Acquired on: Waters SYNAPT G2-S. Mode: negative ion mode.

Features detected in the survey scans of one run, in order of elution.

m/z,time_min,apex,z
456.859,2.30,5.2e2,-
176.960,2.30,5.1e2,-
590.900,2.30,4.8e2,-
246.920,2.30,4.7e2,-
459.829,2.30,4.7e2,-
520.866,2.30,4.6e2,-
597.777,2.32,7.9e2,-
375.877,2.32,6.0e2,-
728.796,2.32,5.1e2,-
718.754,2.32,4.9e2,-
754.765,2.32,4.5e2,-
287.889,2.32,4.0e2,-
230.955,2.33,6.4e2,-
647.757,2.33,5.2e2,-
730.824,2.33,4.9e2,-
676.825,2.33,4.9e2,-
454.926,2.33,4.5e2,-
181.977,2.33,4.3e2,-
634.798,2.35,8.9e2,-
399.866,2.35,5.0e2,-
196.906,2.35,5.0e2,-
444.892,2.35,4.5e2,-
421.810,2.37,9.7e2,-
588.839,2.37,6.0e2,-
656.822,2.37,5.3e2,-
860.842,2.37,5.2e2,-
183.027,2.37,4.6e2,-
308.896,2.39,6.5e2,-
238.870,2.39,5.0e2,-
542.839,2.39,4.7e2,-
162.968,2.39,4.6e2,-
192.929,2.42,6.4e2,-
636.795,2.42,5.9e2,-
276.948,2.42,5.7e2,-
712.833,2.42,5.3e2,-
379.854,2.42,5.2e2,-
508.809,2.42,5.2e2,-
351.251,2.42,4.4e2,-
384.882,2.43,6.7e2,-
626.777,2.43,5.5e2,-
616.823,2.43,5.3e2,-
906.743,2.43,5.3e2,-
796.830,2.43,5.2e2,-
102.949,2.43,4.3e2,-
431.834,2.43,4.2e2,-
602.861,2.45,9.4e2,-
496.947,2.45,7.1e2,-
152.917,2.45,5.5e2,-
638.875,2.45,5.4e2,-
715.747,2.45,4.3e2,-
410.858,2.47,6.6e2,-
433.873,2.47,5.7e2,-
446.870,2.47,5.6e2,-
732.818,2.47,5.0e2,-
186.939,2.47,5.0e2,-
434.915,2.48,1.5e3,-
322.913,2.48,1.1e3,-
428.960,2.48,7.2e2,-
890.771,2.48,5.6e2,-
665.764,2.48,5.6e2,-
527.815,2.48,5.5e2,-
490.803,2.48,5.5e2,-
357.874,2.48,4.1e2,-
272.882,2.50,1.6e3,-
624.865,2.50,5.4e2,-
614.818,2.50,4.7e2,-
590.828,2.50,4.5e2,-
702.781,2.52,6.3e2,-
170.944,2.52,5.7e2,-
610.809,2.52,4.7e2,-
694.761,2.52,4.7e2,-
628.787,2.52,4.1e2,-
176.930,2.52,4.1e2,-
630.883,2.54,5.5e2,-
730.824,2.54,4.7e2,-
453.860,2.54,4.2e2,-
557.789,2.55,1.0e3,-
570.888,2.55,8.4e2,-
447.841,2.55,7.6e2,-
612.805,2.55,6.7e2,-
461.802,2.55,6.3e2,-
601.821,2.55,6.1e2,-
664.792,2.55,6.0e2,-
256.955,2.57,4.3e2,-
624.841,2.57,4.0e2,-
382.894,2.60,1.4e3,-
784.795,2.60,6.0e2,-
575.795,2.60,5.5e2,-
360.874,2.60,5.1e2,-
337.872,2.60,4.9e2,-
132.868,2.60,4.4e2,-
210.950,2.62,6.4e2,-
676.789,2.62,6.4e2,-
760.819,2.62,6.2e2,-
459.193,2.62,5.7e2,-
227.884,2.62,5.5e2,-
680.796,2.62,5.4e2,-
390.901,2.62,5.4e2,-
261.029,2.62,4.5e2,-
650.766,2.62,4.5e2,-
890.779,2.62,4.0e2,-
686.813,2.63,7.3e2,-
436.854,2.63,6.7e2,-
628.779,2.63,4.5e2,-
260.917,2.63,4.2e2,-
695.762,2.63,4.1e2,-
335.033,2.65,8.5e2,-
322.865,2.65,6.1e2,-
262.927,2.65,5.8e2,-
480.847,2.65,4.0e2,-
291.883,2.67,9.0e2,-
656.821,2.67,5.6e2,-
286.969,2.67,5.5e2,-
134.866,2.67,5.0e2,-
344.936,2.67,4.0e2,-
502.902,2.68,1.4e3,-
526.861,2.68,1.1e3,-
384.875,2.68,8.7e2,-
644.848,2.68,8.5e2,-
550.839,2.68,7.6e2,-
822.786,2.68,7.4e2,-
712.834,2.68,5.3e2,-
246.920,2.68,5.1e2,-
696.766,2.68,5.0e2,-
456.859,2.68,4.4e2,-
207.931,2.70,8.1e2,-
178.949,2.70,7.7e2,-
662.835,2.70,5.4e2,-
165.903,2.70,5.3e2,-
694.768,2.70,4.6e2,-
427.858,2.70,4.2e2,-
308.892,2.72,8.4e2,-
376.904,2.72,7.9e2,-
732.812,2.72,6.6e2,-
380.921,2.72,5.0e2,-
341.999,2.72,4.6e2,-
456.898,2.74,1.3e3,-
437.851,2.74,6.4e2,-
300.905,2.74,6.0e2,-
583.880,2.74,5.0e2,-
786.739,2.74,4.8e2,-
572.850,2.74,4.1e2,-
528.857,2.75,1.3e3,-
271.874,2.75,1.2e3,-
666.834,2.78,6.2e2,-
692.830,2.78,5.7e2,-
452.877,2.78,5.2e2,-
436.877,2.78,4.8e2,-
482.853,2.78,4.8e2,-
199.059,2.80,1.6e3,-
660.859,2.80,1.0e3,-
314.907,2.80,8.1e2,-
662.838,2.80,7.2e2,-
890.767,2.80,5.3e2,-
610.803,2.80,4.7e2,-
616.827,2.80,4.5e2,-
492.807,2.82,7.3e2,-
564.934,2.82,5.1e2,-
678.794,2.82,4.8e2,-
744.818,2.82,4.4e2,-
624.848,2.82,4.3e2,-
534.874,2.83,1.1e3,-
494.909,2.83,9.7e2,-
702.784,2.83,7.6e2,-
672.812,2.83,6.7e2,-
556.879,2.83,6.2e2,-
117.929,2.83,6.0e2,-
800.772,2.83,4.4e2,-
324.898,2.85,6.5e2,-
476.841,2.87,1.3e3,-
131.072,2.87,9.6e2,-
228.893,2.87,7.5e2,-
290.892,2.87,7.2e2,-
619.919,2.87,5.0e2,-
638.875,2.87,4.5e2,-
183.914,2.87,4.4e2,-
399.866,2.88,6.5e2,-
451.882,2.88,6.1e2,-
524.848,2.88,4.5e2,-
575.792,2.88,4.5e2,-
770.771,2.90,6.5e2,-
612.817,2.90,6.1e2,-
176.960,2.90,4.5e2,-
602.827,2.92,1.5e3,-
290.887,2.92,1.3e3,-
330.914,2.92,1.1e3,-
618.826,2.92,7.8e2,-
838.759,2.92,5.3e2,-
718.754,2.92,5.2e2,-
388.872,2.92,4.8e2,-
246.885,2.92,4.4e2,-
403.020,2.94,6.1e2,-
601.820,2.94,5.3e2,-
748.780,2.94,4.7e2,-
376.085,2.94,4.2e2,-
467.854,2.94,4.0e2,-
580.839,2.96,1.3e3,-
466.888,2.96,1.1e3,-
226.877,2.96,1.1e3,-
308.897,2.96,8.1e2,-
626.779,2.96,5.0e2,-
369.864,2.96,4.7e2,-
519.870,2.98,7.2e2,-
408.857,2.98,7.0e2,-
491.801,2.98,5.7e2,-
684.807,2.98,5.7e2,-
245.877,2.98,4.9e2,-
754.764,3.00,6.1e2,-
860.843,3.00,4.8e2,-
527.179,3.00,4.6e2,-
453.858,3.00,4.1e2,-
679.795,3.00,4.0e2,-
670.813,3.02,9.3e2,-
240.871,3.02,6.4e2,-
388.911,3.02,5.2e2,-
232.915,3.02,5.0e2,-
162.969,3.02,5.0e2,-
427.856,3.02,4.5e2,-
611.805,3.02,4.5e2,-
688.784,3.02,4.2e2,-
566.811,3.03,1.2e3,-
533.834,3.03,8.4e2,-
666.837,3.03,6.8e2,-
583.882,3.03,5.5e2,-
244.887,3.05,1.7e3,-
257.101,3.05,6.1e2,-
874.770,3.05,5.9e2,-
471.007,3.05,5.3e2,-
227.885,3.05,5.1e2,-
764.766,3.05,4.5e2,-
183.913,3.05,4.1e2,-
648.825,3.07,1.0e3,-
650.769,3.07,4.7e2,-
461.963,3.07,4.7e2,-
643.786,3.07,4.6e2,-
376.908,3.08,6.3e2,-
454.926,3.08,5.0e2,-
148.900,3.10,1.2e3,-
290.884,3.10,8.0e2,-
564.866,3.10,6.3e2,-
211.059,3.10,5.3e2,-
385.190,3.10,4.7e2,-
520.859,3.10,4.0e2,-
592.831,3.12,6.5e2,-
646.853,3.12,5.7e2,-
490.802,3.12,5.5e2,-
672.854,3.12,5.2e2,-
238.870,3.12,4.5e2,-
274.884,3.15,1.2e3,-
118.967,3.15,5.9e2,-
182.954,3.15,5.0e2,-
245.877,3.15,5.0e2,-
398.885,3.15,4.9e2,-
590.830,3.16,5.8e2,-
379.853,3.16,5.1e2,-
479.006,3.16,4.3e2,-
359.872,3.16,4.3e2,-
224.913,3.16,4.1e2,-
572.851,3.16,4.0e2,-
594.852,3.18,7.8e2,-
250.964,3.18,6.9e2,-
375.878,3.18,5.8e2,-
456.860,3.18,5.1e2,-
728.803,3.18,4.6e2,-
362.852,3.18,4.3e2,-
180.924,3.20,6.0e2,-
224.999,3.20,5.9e2,-
286.844,3.20,5.4e2,-
433.872,3.20,4.9e2,-
559.787,3.22,6.6e2,-
300.903,3.22,6.3e2,-
712.833,3.22,4.0e2,-
292.926,3.23,1.8e3,-
341.865,3.23,9.5e2,-
256.910,3.23,7.3e2,-
806.781,3.23,5.9e2,-
452.868,3.23,5.3e2,-
369.863,3.23,4.7e2,-
482.854,3.23,4.6e2,-
444.868,3.25,1.8e3,-
748.784,3.25,7.9e2,-
626.775,3.25,6.0e2,-
444.893,3.25,5.3e2,-
165.903,3.27,5.9e2,-
238.870,3.27,4.9e2,-
816.768,3.27,4.1e2,-
262.927,3.28,5.0e2,-
260.916,3.28,4.6e2,-
686.814,3.30,5.8e2,-
330.897,3.30,4.4e2,-
197.043,3.30,4.2e2,-
431.838,3.30,4.1e2,-
268.868,3.33,6.1e2,-
192.929,3.33,5.7e2,-
244.880,3.33,5.4e2,-
614.819,3.33,5.1e2,-
679.797,3.33,4.8e2,-
386.873,3.33,4.5e2,-
614.981,3.33,4.3e2,-
647.758,3.33,4.2e2,-
132.868,3.33,4.2e2,-
784.796,3.33,4.0e2,-
263.104,3.35,1.8e3,-
587.857,3.35,5.7e2,-
524.847,3.35,5.0e2,-
595.805,3.35,4.9e2,-
732.786,3.35,4.7e2,-
860.739,3.35,4.4e2,-
365.887,3.36,9.0e2,-
542.837,3.36,7.4e2,-
332.921,3.36,4.5e2,-
290.888,3.38,1.1e3,-
490.801,3.38,4.3e2,-
331.091,3.40,9.7e2,-
536.840,3.40,9.1e2,-
276.948,3.40,6.1e2,-
344.935,3.40,6.0e2,-
546.990,3.40,4.8e2,-
170.944,3.40,4.0e2,-
210.951,3.42,7.6e2,-
452.862,3.42,6.0e2,-
226.966,3.42,5.8e2,-
770.765,3.42,5.5e2,-
560.794,3.42,5.3e2,-
248.900,3.43,1.2e3,-
286.970,3.43,6.0e2,-
625.775,3.43,5.2e2,-
650.765,3.43,5.2e2,-
660.810,3.43,5.0e2,-
408.854,3.45,1.1e3,-
790.814,3.45,8.4e2,-
187.008,3.45,8.1e2,-
726.801,3.45,4.8e2,-
522.914,3.45,4.5e2,-
672.811,3.47,7.4e2,-
245.876,3.47,6.1e2,-
760.817,3.47,4.8e2,-
214.078,3.47,4.6e2,-
514.852,3.47,4.1e2,-
738.797,3.48,7.3e2,-
362.851,3.48,6.2e2,-
452.876,3.48,5.8e2,-
248.909,3.48,4.8e2,-
678.790,3.48,4.5e2,-
160.922,3.48,4.1e2,-
392.884,3.51,1.2e3,-
467.854,3.51,5.1e2,-
232.915,3.51,4.9e2,-
575.794,3.51,4.9e2,-
400.908,3.51,4.8e2,-
646.856,3.51,4.3e2,-
376.877,3.53,5.5e2,-
399.867,3.53,5.4e2,-
662.834,3.53,5.2e2,-
197.043,3.53,4.8e2,-
290.891,3.55,8.5e2,-
408.850,3.55,5.5e2,-
610.809,3.55,4.7e2,-
694.765,3.55,4.6e2,-
129.056,3.55,4.4e2,-
527.817,3.56,4.8e2,-
369.863,3.56,4.5e2,-
262.891,3.56,4.4e2,-
520.864,3.56,4.3e2,-
366.929,3.58,1.6e3,-
308.893,3.58,7.8e2,-
602.855,3.58,7.0e2,-
548.834,3.58,6.0e2,-
341.015,3.58,5.8e2,-
243.124,3.58,4.9e2,-
456.860,3.58,4.6e2,-
260.916,3.58,4.6e2,-
754.771,3.58,4.2e2,-
490.804,3.60,5.4e2,-
216.944,3.60,4.6e2,-
435.992,3.60,4.0e2,-
508.874,3.62,1.2e3,-
322.913,3.62,9.7e2,-
181.976,3.62,5.1e2,-
451.883,3.62,4.6e2,-
732.781,3.62,4.6e2,-
438.980,3.62,4.5e2,-
582.778,3.62,4.3e2,-
388.911,3.63,5.7e2,-
358.935,3.63,5.4e2,-
323.854,3.63,4.4e2,-
324.898,3.63,4.3e2,-
398.900,3.65,1.1e3,-
546.832,3.65,7.3e2,-
702.782,3.65,5.7e2,-
464.877,3.65,5.5e2,-
594.848,3.65,5.4e2,-
235.020,3.67,1.3e3,-
303.008,3.67,9.8e2,-
244.888,3.67,9.7e2,-
604.827,3.67,7.5e2,-
322.863,3.67,6.2e2,-
660.817,3.67,4.9e2,-
203.046,3.67,4.1e2,-
320.885,3.70,7.5e2,-
